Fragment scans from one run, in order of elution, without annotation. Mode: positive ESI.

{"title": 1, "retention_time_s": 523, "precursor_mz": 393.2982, "data": [[58.035, 3], [95.879, 3], [98.014, 4], [118.983, 5], [121.031, 13], [133.864, 3], [134.094, 3], [141.096, 3], [143.073, 3], [149.023, 100], [150.023, 12], [151.029, 4], [168.036, 3], [171.114, 3], [173.008, 3], [175.149, 3], [205.095, 4], [212.050, 4], [225.068, 3], [242.276, 3], [311.174, 3], [335.195, 3], [362.143, 3]]}

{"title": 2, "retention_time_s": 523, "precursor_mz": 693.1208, "data": [[150.051, 9], [171.065, 9], [172.157, 10], [174.053, 9], [189.125, 10], [211.810, 9], [220.132, 9], [223.058, 14], [225.037, 11], [253.014, 9], [283.027, 12], [299.054, 16], [311.284, 10], [340.345, 11], [341.015, 10], [343.013, 8], [359.046, 9], [360.327, 13], [439.068, 9], [460.938, 15], [675.510, 8], [689.457, 13], [689.509, 24], [690.498, 13], [691.244, 9], [691.463, 36], [691.540, 9], [693.119, 100]]}

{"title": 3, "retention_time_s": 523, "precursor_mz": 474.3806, "data": [[149.042, 28], [151.022, 24], [168.059, 14], [171.036, 15], [172.117, 27], [172.150, 25], [173.155, 24], [177.077, 15], [195.089, 20], [197.070, 16], [223.127, 19], [236.954, 20], [252.982, 54], [253.996, 12], [254.959, 21], [267.002, 13], [268.977, 39], [269.982, 13], [270.278, 30], [270.992, 58], [272.000, 14], [272.989, 14], [285.006, 36], [287.003, 13], [303.013, 14], [382.351, 100], [383.352, 28], [456.368, 25]]}

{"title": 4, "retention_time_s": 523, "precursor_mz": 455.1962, "data": [[51.028, 19], [109.908, 26], [133.111, 20], [171.007, 20], [176.002, 27], [211.226, 21], [233.958, 23], [237.947, 21], [238.966, 48], [244.211, 37], [246.194, 25], [252.979, 58], [254.965, 68], [256.974, 23], [266.998, 21], [268.981, 40], [269.014, 26], [269.980, 21], [270.993, 100], [271.998, 53], [274.985, 24], [285.010, 46], [301.141, 39], [382.353, 26], [413.261, 44], [438.395, 30], [439.339, 24], [452.383, 20]]}

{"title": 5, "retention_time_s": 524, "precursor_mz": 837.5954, "data": [[172.154, 2], [252.265, 1], [270.275, 1], [382.348, 2], [424.338, 1], [432.220, 1], [439.273, 1], [440.323, 1], [441.295, 1], [444.394, 1], [449.350, 1], [666.701, 1], [783.359, 1], [791.494, 1], [834.065, 1], [834.610, 1], [835.159, 1], [835.210, 1], [835.300, 1], [835.470, 1], [835.583, 3], [835.721, 1], [837.590, 100]]}

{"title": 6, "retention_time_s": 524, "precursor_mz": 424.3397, "data": [[95.088, 14], [100.072, 15], [126.092, 16], [128.103, 19], [133.046, 51], [149.044, 17], [162.053, 17], [163.164, 17], [167.050, 21], [173.980, 21], [183.113, 15], [184.145, 14], [188.133, 20], [190.157, 17], [195.075, 14], [218.133, 15], [242.907, 16], [247.168, 18], [269.213, 20], [326.921, 19], [336.186, 20], [363.233, 14], [363.366, 20], [380.398, 15], [382.367, 23], [385.257, 18], [404.283, 17], [424.337, 100]]}

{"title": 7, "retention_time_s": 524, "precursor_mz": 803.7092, "data": [[192.158, 1], [301.141, 2], [358.291, 3], [359.293, 1], [383.348, 1], [402.356, 100], [403.358, 28], [404.357, 6], [405.358, 1], [413.264, 14], [414.268, 3], [801.515, 1]]}

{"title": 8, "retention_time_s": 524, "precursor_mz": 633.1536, "data": [[176.053, 6], [207.019, 3], [207.142, 4], [221.092, 3], [225.041, 5], [269.046, 3], [270.974, 4], [281.052, 4], [283.045, 6], [285.009, 5], [287.752, 4], [301.055, 5], [303.021, 3], [308.147, 6], [309.290, 3], [355.066, 4], [356.068, 6], [357.066, 5], [367.246, 4], [425.302, 4], [430.358, 4], [486.351, 4], [504.369, 6], [571.045, 3], [618.456, 6], [630.464, 4], [631.460, 21], [633.152, 100]]}

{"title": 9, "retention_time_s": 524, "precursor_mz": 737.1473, "data": [[172.151, 2], [192.157, 1], [223.062, 1], [283.020, 2], [299.063, 2], [351.230, 2], [358.294, 4], [382.350, 2], [401.983, 1], [402.355, 100], [403.358, 25], [403.484, 2], [404.360, 5], [405.363, 2], [535.954, 2], [648.442, 1], [669.173, 1], [713.795, 1], [733.532, 2], [733.549, 2], [733.566, 2], [734.542, 4], [734.670, 1], [735.236, 2], [735.413, 2], [735.490, 3], [735.550, 2], [737.142, 28]]}

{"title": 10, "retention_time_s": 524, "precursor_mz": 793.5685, "data": [[133.109, 1], [149.022, 2], [219.165, 1], [389.282, 1], [393.288, 2], [401.346, 1], [402.351, 5], [403.356, 3], [404.353, 2], [424.337, 1], [562.086, 1], [563.118, 1], [675.913, 1], [727.047, 1], [729.065, 1], [789.381, 1], [791.248, 1], [791.391, 1], [791.568, 3], [793.564, 100]]}

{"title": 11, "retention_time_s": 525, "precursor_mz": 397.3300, "data": [[102.071, 9], [118.996, 10], [120.083, 9], [145.078, 24], [147.115, 16], [149.030, 11], [149.050, 13], [150.107, 10], [190.162, 10], [193.978, 11], [210.227, 10], [225.155, 11], [227.039, 11], [243.065, 11], [268.984, 13], [271.000, 12], [271.036, 9], [273.004, 11], [273.257, 14], [284.292, 11], [310.315, 12], [311.286, 10], [352.360, 9], [381.349, 11], [382.353, 22], [394.337, 13], [395.333, 9], [397.327, 100]]}

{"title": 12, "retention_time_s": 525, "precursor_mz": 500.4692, "data": [[119.034, 4], [120.086, 5], [124.105, 4], [128.091, 4], [133.053, 6], [135.032, 3], [146.048, 4], [146.101, 4], [148.113, 6], [149.043, 8], [151.026, 6], [167.054, 4], [172.152, 100], [173.153, 14], [174.151, 5], [177.076, 8], [186.072, 4], [188.094, 3], [192.158, 4], [253.011, 4], [402.357, 35], [403.358, 12], [440.380, 3], [456.401, 15], [457.400, 6], [497.339, 4], [498.344, 3], [500.473, 4]]}

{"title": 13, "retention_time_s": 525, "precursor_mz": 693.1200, "data": [[107.085, 6], [153.066, 6], [208.197, 6], [223.061, 7], [225.044, 12], [271.043, 6], [331.225, 7], [347.973, 6], [396.326, 7], [396.374, 7], [397.249, 8], [408.249, 6], [425.025, 7], [456.390, 7], [460.958, 7], [561.435, 6], [563.348, 7], [651.484, 8], [661.812, 7], [682.489, 6], [689.469, 8], [689.776, 6], [690.458, 7], [690.515, 9], [690.583, 7], [691.464, 25], [691.505, 11], [693.124, 100]]}

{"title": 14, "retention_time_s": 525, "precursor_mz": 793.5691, "data": [[301.136, 1], [393.297, 1], [394.298, 1], [401.258, 1], [402.354, 3], [403.355, 2], [404.348, 1], [424.339, 1], [425.344, 1], [790.211, 1], [790.517, 1], [791.213, 1], [791.259, 1], [791.288, 1], [791.567, 2], [791.700, 1], [791.866, 1], [793.566, 100]]}

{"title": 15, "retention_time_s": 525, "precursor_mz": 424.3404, "data": [[100.076, 36], [109.103, 28], [113.981, 24], [116.052, 26], [133.052, 60], [135.052, 23], [146.968, 26], [149.046, 100], [149.123, 23], [150.046, 34], [175.104, 24], [182.157, 34], [191.156, 23], [215.195, 27], [228.016, 30], [239.135, 24], [250.119, 32], [266.028, 27], [270.003, 23], [290.135, 29], [318.992, 26], [340.187, 30], [354.154, 24], [376.213, 34], [385.659, 28], [387.176, 30], [394.389, 24], [424.342, 73]]}

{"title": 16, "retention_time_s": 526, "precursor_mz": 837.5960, "data": [[122.099, 1], [223.068, 1], [224.067, 2], [226.955, 1], [267.015, 1], [349.968, 1], [382.344, 2], [383.349, 3], [415.291, 1], [420.992, 1], [439.322, 2], [465.384, 1], [489.118, 1], [496.374, 2], [531.076, 1], [691.176, 2], [709.144, 1], [748.173, 1], [776.739, 1], [790.108, 2], [810.668, 2], [835.286, 2], [835.494, 2], [835.587, 6], [837.589, 100]]}

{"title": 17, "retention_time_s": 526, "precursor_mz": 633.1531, "data": [[176.066, 7], [211.026, 7], [224.067, 11], [227.018, 7], [230.253, 8], [234.135, 8], [240.102, 7], [255.157, 8], [271.983, 6], [288.007, 7], [298.309, 10], [299.060, 10], [308.152, 15], [309.143, 7], [316.249, 7], [356.296, 10], [361.227, 7], [383.367, 7], [396.259, 7], [425.234, 8], [497.172, 7], [504.369, 10], [505.381, 9], [618.151, 7], [630.407, 7], [631.375, 7], [631.460, 49], [633.149, 100]]}

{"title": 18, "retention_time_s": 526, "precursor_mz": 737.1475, "data": [[105.057, 4], [123.060, 2], [144.121, 2], [148.097, 2], [171.791, 2], [174.857, 2], [185.037, 2], [210.216, 2], [223.062, 2], [228.229, 2], [338.342, 3], [352.091, 2], [358.290, 5], [360.300, 2], [382.346, 3], [399.424, 2], [401.704, 2], [402.355, 100], [403.357, 29], [404.355, 4], [461.976, 2], [719.374, 2], [733.454, 2], [733.544, 3], [734.550, 3], [735.175, 2], [735.480, 5], [737.142, 41]]}

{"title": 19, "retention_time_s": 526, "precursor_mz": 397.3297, "data": [[102.078, 16], [118.089, 14], [119.083, 11], [120.083, 13], [131.086, 12], [135.063, 13], [138.128, 14], [145.078, 55], [146.077, 14], [148.098, 13], [149.044, 12], [150.136, 13], [151.149, 13], [159.110, 12], [197.079, 13], [219.189, 12], [253.967, 14], [285.295, 11], [298.149, 13], [301.002, 12], [311.302, 16], [312.948, 12], [375.238, 13], [376.962, 14], [378.673, 11], [381.360, 13], [395.391, 11], [397.327, 100]]}

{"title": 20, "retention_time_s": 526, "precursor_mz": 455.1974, "data": [[149.046, 38], [155.028, 37], [169.045, 56], [172.150, 53], [210.221, 51], [236.956, 39], [242.938, 37], [244.216, 42], [252.984, 74], [254.040, 36], [254.965, 37], [255.963, 54], [256.977, 66], [257.975, 44], [266.997, 39], [268.974, 40], [270.987, 73], [271.033, 37], [271.963, 36], [285.059, 48], [301.141, 100], [352.136, 38], [382.340, 38], [383.350, 53], [413.266, 74], [414.269, 56], [436.385, 39], [452.387, 40]]}

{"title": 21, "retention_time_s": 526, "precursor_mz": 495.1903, "data": [[109.070, 16], [117.035, 15], [130.104, 16], [138.852, 17], [177.159, 26], [182.788, 17], [189.161, 34], [204.088, 31], [204.162, 16], [208.880, 16], [230.102, 14], [242.285, 20], [268.296, 15], [270.315, 100], [270.987, 16], [271.324, 18], [289.012, 15], [298.345, 31], [299.340, 24], [340.965, 15], [346.983, 15], [352.113, 15], [357.323, 15], [359.193, 15], [429.146, 16], [453.317, 16], [477.338, 16], [493.353, 28]]}

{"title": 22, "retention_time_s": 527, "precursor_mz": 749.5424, "data": [[200.089, 1], [257.117, 1], [264.031, 1], [281.051, 1], [299.068, 1], [301.144, 1], [305.129, 1], [350.342, 1], [355.058, 1], [364.345, 1], [393.292, 1], [400.985, 1], [409.212, 1], [413.265, 3], [414.272, 1], [438.236, 1], [459.100, 1], [598.612, 1], [679.174, 1], [728.464, 1], [747.209, 1], [747.520, 2], [749.538, 100]]}

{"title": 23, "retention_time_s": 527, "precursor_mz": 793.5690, "data": [[123.085, 1], [149.025, 3], [167.058, 1], [172.153, 1], [223.059, 1], [301.138, 2], [340.337, 1], [358.293, 1], [393.298, 3], [394.297, 1], [402.357, 7], [403.355, 3], [404.358, 2], [413.265, 2], [424.333, 3], [456.362, 1], [535.958, 2], [727.054, 1], [791.264, 2], [791.559, 4], [791.661, 1], [793.563, 100]]}

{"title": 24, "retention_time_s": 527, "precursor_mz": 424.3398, "data": [[95.086, 23], [95.906, 23], [130.120, 22], [133.024, 20], [133.051, 44], [134.992, 21], [136.853, 21], [149.046, 39], [168.055, 19], [174.087, 20], [186.091, 25], [189.032, 20], [213.175, 19], [216.194, 28], [218.142, 22], [225.911, 28], [268.225, 22], [279.984, 19], [282.271, 20], [305.323, 24], [309.280, 24], [318.180, 20], [335.159, 21], [338.180, 21], [367.327, 21], [375.208, 21], [421.196, 23], [424.336, 100]]}

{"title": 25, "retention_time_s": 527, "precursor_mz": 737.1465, "data": [[148.097, 2], [149.048, 1], [192.158, 3], [265.140, 1], [340.335, 2], [358.293, 4], [358.337, 1], [359.297, 2], [360.313, 3], [382.352, 3], [383.353, 2], [402.094, 1], [402.356, 100], [403.358, 26], [404.363, 3], [413.258, 1], [450.378, 1], [497.270, 1], [559.371, 1], [733.534, 3], [733.820, 1], [734.545, 3], [735.159, 2], [735.348, 2], [735.411, 2], [735.494, 4], [735.544, 5], [737.141, 41]]}

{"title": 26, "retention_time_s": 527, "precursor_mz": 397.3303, "data": [[102.075, 28], [133.104, 24], [134.101, 21], [135.098, 24], [145.076, 42], [145.097, 29], [146.075, 21], [146.104, 24], [146.968, 20], [147.101, 21], [149.042, 25], [160.115, 20], [173.131, 26], [252.967, 25], [257.181, 22], [270.991, 28], [298.302, 23], [312.189, 25], [324.972, 20], [341.343, 34], [346.972, 21], [349.057, 30], [361.901, 20], [376.306, 29], [378.338, 24], [382.354, 20], [394.337, 23], [397.330, 100]]}

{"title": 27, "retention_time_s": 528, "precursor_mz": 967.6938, "data": [[167.058, 4], [249.145, 4], [285.030, 3], [299.062, 3], [305.035, 3], [310.105, 3], [310.309, 3], [344.999, 5], [382.346, 5], [383.364, 7], [454.112, 3], [639.974, 3], [762.497, 4], [840.238, 3], [873.049, 4], [892.985, 3], [934.358, 4], [946.058, 4], [964.156, 14], [964.543, 4], [965.043, 14], [965.158, 27], [965.396, 4], [965.674, 12], [965.684, 8], [966.038, 21], [966.154, 24], [967.689, 100]]}

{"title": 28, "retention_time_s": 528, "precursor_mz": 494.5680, "data": [[56.953, 4], [106.071, 4], [118.074, 3], [143.070, 3], [177.161, 7], [185.134, 4], [189.164, 4], [189.185, 4], [195.086, 3], [220.026, 4], [223.119, 4], [227.177, 3], [236.162, 4], [241.741, 4], [242.284, 4], [243.286, 4], [264.118, 3], [268.298, 3], [270.311, 13], [283.277, 6], [288.144, 4], [311.220, 4], [356.369, 3], [367.315, 3], [383.196, 4], [405.283, 3], [410.286, 4], [494.566, 100]]}

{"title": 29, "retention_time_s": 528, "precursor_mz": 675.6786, "data": [[95.088, 18], [109.106, 13], [111.115, 23], [121.100, 11], [125.097, 16], [135.119, 23], [156.140, 13], [163.149, 12], [167.144, 13], [198.185, 13], [238.232, 13], [240.231, 9], [282.276, 10], [303.306, 33], [321.316, 34], [322.313, 14], [326.968, 10], [338.341, 100], [338.397, 15], [339.282, 12], [339.342, 34], [348.217, 9], [381.251, 10], [401.985, 10], [402.972, 12], [416.034, 9], [557.391, 10], [673.457, 15]]}

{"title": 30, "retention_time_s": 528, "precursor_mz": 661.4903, "data": [[105.054, 2], [125.096, 2], [129.099, 2], [133.056, 3], [144.121, 1], [157.088, 1], [168.060, 2], [169.050, 2], [212.120, 1], [253.027, 1], [262.247, 1], [281.023, 1], [308.303, 1], [329.194, 2], [340.335, 2], [345.990, 1], [360.019, 2], [452.321, 2], [482.513, 2], [496.706, 2], [534.990, 2], [585.991, 2], [657.936, 2], [659.120, 2], [659.190, 2], [659.468, 11], [659.541, 2], [661.487, 100]]}

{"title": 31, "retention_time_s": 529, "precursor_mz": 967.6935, "data": [[130.159, 4], [131.084, 4], [147.062, 4], [172.155, 5], [177.072, 3], [254.214, 4], [341.045, 4], [382.347, 8], [384.356, 6], [430.779, 5], [593.408, 4], [596.912, 4], [647.102, 4], [780.824, 4], [849.874, 3], [852.362, 3], [891.304, 4], [933.045, 4], [964.162, 15], [964.260, 7], [965.052, 13], [965.158, 22], [965.678, 10], [966.046, 23], [966.154, 27], [967.686, 100]]}

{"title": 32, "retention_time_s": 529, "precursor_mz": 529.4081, "data": [[130.162, 11], [137.108, 6], [149.054, 6], [171.010, 6], [194.822, 6], [252.977, 9], [255.179, 6], [266.999, 6], [282.201, 6], [320.204, 6], [324.983, 6], [326.989, 11], [331.008, 12], [333.240, 7], [346.001, 6], [348.970, 7], [370.045, 6], [373.038, 7], [382.356, 6], [389.955, 6], [400.995, 6], [401.298, 6], [484.327, 6], [500.102, 7], [513.509, 7], [519.946, 7], [527.393, 27], [529.407, 100]]}

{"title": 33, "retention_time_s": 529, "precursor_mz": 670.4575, "data": [[65.012, 7], [97.107, 7], [149.042, 11], [207.059, 6], [221.071, 7], [225.051, 10], [239.101, 6], [254.987, 8], [268.215, 6], [285.054, 7], [295.361, 6], [301.054, 10], [311.288, 7], [324.989, 7], [344.979, 10], [345.968, 8], [367.060, 7], [382.344, 11], [383.344, 8], [384.359, 7], [400.984, 16], [462.959, 6], [534.345, 7], [620.392, 6], [650.448, 9], [668.349, 6], [668.463, 8], [670.452, 100]]}

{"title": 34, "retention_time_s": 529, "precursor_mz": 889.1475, "data": [[149.054, 9], [172.149, 19], [299.060, 10], [356.298, 12], [356.336, 9], [382.349, 26], [413.259, 22], [414.271, 22], [456.409, 14], [477.668, 9], [495.171, 9], [496.363, 24], [497.195, 14], [497.366, 19], [499.366, 12], [535.002, 9], [685.381, 9], [709.007, 11], [735.236, 11], [885.177, 17], [885.242, 14], [885.647, 14], [886.180, 37], [886.656, 10], [887.060, 19], [887.179, 59], [887.285, 9], [889.136, 100]]}

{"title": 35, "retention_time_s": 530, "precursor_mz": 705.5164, "data": [[160.017, 1], [175.133, 1], [215.096, 1], [221.060, 1], [246.079, 1], [248.201, 1], [269.011, 1], [290.141, 1], [341.009, 1], [382.174, 1], [383.345, 1], [385.339, 1], [409.268, 1], [455.218, 1], [494.336, 1], [534.961, 1], [536.963, 1], [578.362, 1], [636.573, 1], [671.472, 1], [702.473, 1], [702.680, 1], [703.197, 1], [703.498, 3], [703.942, 1], [705.510, 100]]}

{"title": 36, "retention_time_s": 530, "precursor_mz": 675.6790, "data": [[107.085, 23], [109.103, 18], [111.112, 15], [121.105, 14], [142.122, 12], [149.135, 23], [156.136, 16], [163.147, 27], [173.134, 15], [177.168, 19], [181.157, 20], [198.183, 17], [205.191, 12], [226.224, 12], [247.243, 15], [303.304, 14], [308.158, 15], [321.312, 49], [322.316, 13], [323.322, 14], [338.341, 100], [339.345, 36], [348.221, 17], [349.215, 14], [402.346, 11], [672.418, 13], [673.429, 12], [673.473, 14]]}

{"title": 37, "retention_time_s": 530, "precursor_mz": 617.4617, "data": [[109.103, 2], [123.076, 2], [127.034, 2], [135.117, 2], [149.030, 2], [211.029, 2], [225.052, 3], [269.020, 2], [320.256, 2], [331.294, 2], [334.241, 2], [336.230, 2], [340.335, 2], [365.222, 2], [401.013, 2], [467.218, 2], [553.221, 2], [558.438, 2], [582.665, 2], [609.470, 2], [613.916, 2], [614.415, 2], [614.476, 2], [614.665, 2], [614.754, 2], [615.438, 11], [615.775, 2], [617.458, 100]]}

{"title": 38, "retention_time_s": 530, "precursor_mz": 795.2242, "data": [[108.007, 7], [149.022, 9], [198.141, 6], [340.308, 7], [346.136, 6], [356.019, 6], [372.182, 6], [382.348, 11], [393.302, 9], [394.307, 10], [395.348, 6], [397.348, 7], [402.357, 24], [403.353, 14], [424.346, 9], [665.116, 6], [782.458, 6], [791.550, 11], [792.239, 11], [792.585, 11], [792.592, 25], [793.154, 9], [793.201, 7], [793.244, 9], [793.271, 9], [793.560, 57], [793.671, 8], [795.222, 100]]}

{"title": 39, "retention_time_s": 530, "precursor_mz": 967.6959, "data": [[149.044, 6], [172.151, 4], [209.101, 4], [220.147, 4], [225.036, 4], [227.021, 3], [248.136, 3], [382.343, 7], [413.276, 4], [519.066, 4], [534.979, 4], [543.934, 3], [609.986, 4], [652.043, 3], [658.977, 4], [704.139, 4], [764.992, 4], [900.517, 4], [964.049, 5], [964.170, 21], [964.238, 5], [965.042, 25], [965.163, 40], [965.515, 4], [965.676, 9], [966.043, 26], [966.154, 22], [967.686, 100]]}

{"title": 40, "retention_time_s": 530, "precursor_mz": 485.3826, "data": [[88.988, 6], [133.052, 6], [146.100, 9], [146.118, 6], [149.072, 6], [151.022, 6], [159.135, 6], [163.060, 7], [173.149, 6], [185.156, 7], [192.961, 7], [225.033, 6], [228.028, 6], [232.149, 10], [246.054, 7], [266.872, 6], [356.289, 17], [356.349, 7], [357.334, 7], [401.083, 7], [401.378, 7], [402.358, 7], [435.020, 8], [443.813, 6], [448.182, 6], [460.247, 8], [483.365, 18], [485.381, 100]]}

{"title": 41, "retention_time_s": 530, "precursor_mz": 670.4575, "data": [[115.073, 5], [133.102, 5], [135.118, 9], [147.069, 7], [148.060, 5], [149.045, 9], [225.043, 15], [267.004, 6], [271.282, 6], [281.057, 6], [283.256, 8], [299.066, 9], [326.960, 9], [338.339, 10], [344.978, 6], [359.025, 11], [383.356, 7], [400.986, 7], [401.978, 6], [402.979, 7], [403.002, 6], [418.993, 17], [420.002, 9], [460.974, 5], [649.471, 6], [666.204, 6], [667.466, 9], [670.454, 100]]}

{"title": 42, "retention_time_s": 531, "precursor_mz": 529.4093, "data": [[105.036, 4], [121.035, 5], [130.156, 6], [131.168, 4], [147.116, 4], [149.042, 4], [159.065, 5], [188.911, 4], [208.076, 4], [246.953, 4], [248.960, 4], [266.953, 4], [268.001, 4], [268.969, 7], [270.989, 4], [276.204, 4], [330.960, 8], [330.993, 4], [346.017, 5], [347.043, 4], [359.016, 4], [360.019, 4], [370.282, 5], [388.030, 4], [402.957, 4], [508.470, 4], [527.389, 18], [529.405, 100]]}

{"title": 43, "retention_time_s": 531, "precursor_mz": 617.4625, "data": [[119.046, 1], [146.100, 1], [161.042, 1], [167.119, 1], [173.076, 1], [195.072, 1], [225.050, 1], [267.100, 1], [279.050, 1], [284.806, 1], [320.252, 1], [338.151, 1], [338.248, 1], [348.025, 1], [355.368, 1], [381.252, 1], [401.098, 1], [409.262, 1], [483.278, 1], [499.345, 1], [504.903, 1], [571.473, 1], [584.813, 1], [614.420, 1], [615.443, 5], [615.768, 1], [615.899, 1], [617.461, 100]]}

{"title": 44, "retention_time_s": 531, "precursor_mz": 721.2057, "data": [[127.990, 4], [172.149, 5], [195.136, 4], [235.103, 4], [329.057, 4], [333.200, 4], [352.349, 4], [377.213, 4], [382.336, 5], [398.098, 4], [412.349, 4], [425.270, 5], [463.991, 4], [539.353, 4], [604.807, 4], [612.326, 5], [686.457, 4], [692.825, 4], [717.233, 4], [717.504, 5], [718.249, 8], [718.553, 7], [718.776, 6], [719.233, 5], [719.380, 5], [719.490, 7], [719.504, 9], [721.205, 100]]}

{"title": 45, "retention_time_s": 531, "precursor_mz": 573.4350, "data": [[172.152, 6], [173.159, 2], [191.055, 2], [208.025, 2], [209.113, 3], [246.172, 4], [279.128, 3], [312.991, 2], [318.183, 2], [330.245, 2], [365.287, 2], [400.331, 2], [425.331, 5], [437.990, 4], [439.890, 2], [447.313, 2], [450.045, 2], [506.370, 2], [526.008, 2], [530.417, 2], [536.954, 2], [555.410, 2], [563.865, 2], [570.856, 2], [571.304, 2], [571.339, 2], [571.416, 14], [573.433, 100]]}

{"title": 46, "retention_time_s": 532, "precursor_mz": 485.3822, "data": [[98.062, 7], [147.104, 6], [149.057, 7], [151.019, 5], [151.051, 7], [152.023, 6], [155.113, 5], [158.136, 5], [167.050, 6], [213.019, 5], [313.892, 5], [329.168, 6], [333.273, 5], [343.000, 6], [356.295, 16], [369.193, 5], [389.261, 6], [405.844, 5], [415.235, 5], [423.743, 5], [438.278, 5], [440.395, 5], [458.968, 6], [466.015, 5], [470.395, 5], [482.369, 5], [483.363, 18], [485.381, 100]]}

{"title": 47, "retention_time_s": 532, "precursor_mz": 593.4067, "data": [[95.084, 52], [164.133, 37], [168.950, 37], [172.150, 47], [209.212, 39], [223.089, 46], [227.063, 43], [229.015, 39], [270.284, 54], [272.003, 36], [283.280, 46], [299.061, 50], [309.088, 42], [309.323, 73], [310.334, 39], [327.092, 82], [357.298, 56], [382.354, 53], [383.350, 44], [425.178, 64], [433.274, 44], [442.319, 57], [460.327, 100], [481.279, 69], [590.597, 56], [591.206, 39], [591.374, 84], [591.699, 45]]}

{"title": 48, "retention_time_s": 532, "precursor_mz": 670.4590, "data": [[97.115, 4], [118.122, 5], [133.061, 9], [140.082, 6], [140.143, 5], [149.045, 8], [227.027, 5], [252.272, 5], [269.015, 5], [283.263, 8], [285.010, 5], [296.305, 5], [299.273, 5], [303.301, 5], [326.965, 6], [338.341, 9], [341.018, 5], [366.249, 4], [382.352, 8], [400.978, 17], [402.353, 7], [402.979, 6], [403.356, 5], [448.272, 5], [460.956, 5], [536.337, 5], [668.486, 9], [670.455, 100]]}

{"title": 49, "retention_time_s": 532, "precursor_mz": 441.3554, "data": [[100.077, 10], [134.065, 5], [134.143, 5], [138.131, 6], [142.123, 5], [149.105, 4], [170.995, 4], [173.045, 6], [191.088, 5], [232.215, 5], [242.217, 5], [257.714, 4], [257.976, 6], [270.238, 5], [315.356, 5], [316.168, 5], [338.356, 5], [351.745, 5], [371.155, 5], [402.358, 5], [403.312, 5], [406.357, 4], [409.258, 5], [419.998, 5], [431.428, 5], [438.232, 4], [439.336, 6], [441.354, 100]]}

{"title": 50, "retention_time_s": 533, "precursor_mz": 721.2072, "data": [[117.093, 6], [135.121, 6], [139.819, 5], [147.064, 5], [172.148, 11], [210.218, 5], [281.256, 5], [284.024, 5], [298.263, 5], [324.095, 5], [331.181, 5], [376.187, 5], [385.180, 8], [403.174, 5], [418.772, 5], [433.996, 5], [515.318, 5], [535.969, 7], [536.965, 9], [717.275, 5], [717.967, 7], [718.317, 8], [718.793, 6], [719.012, 5], [719.222, 8], [719.490, 15], [719.556, 6], [721.203, 100]]}

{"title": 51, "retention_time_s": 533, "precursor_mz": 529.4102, "data": [[72.904, 1], [115.098, 1], [130.162, 1], [133.054, 1], [149.046, 2], [167.047, 1], [204.966, 1], [291.173, 1], [304.796, 1], [312.948, 1], [313.684, 1], [329.259, 1], [331.974, 1], [348.329, 1], [350.396, 1], [367.750, 1], [368.261, 1], [373.000, 1], [388.798, 1], [391.697, 1], [461.216, 1], [469.369, 1], [525.197, 1], [525.843, 1], [526.459, 1], [527.295, 1], [527.391, 11], [529.406, 100]]}

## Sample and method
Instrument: maXis
Study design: Fractions of extracts from 39 marine-derived actinomycete bacterial strains were analysed by LC-MS for natural product discovery. Solvent blanks are interspersed between samples. No experimental comparison is designed.
Sample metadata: run type: blank
Project: ICBG Stuffs Upload
Tags: proteomics
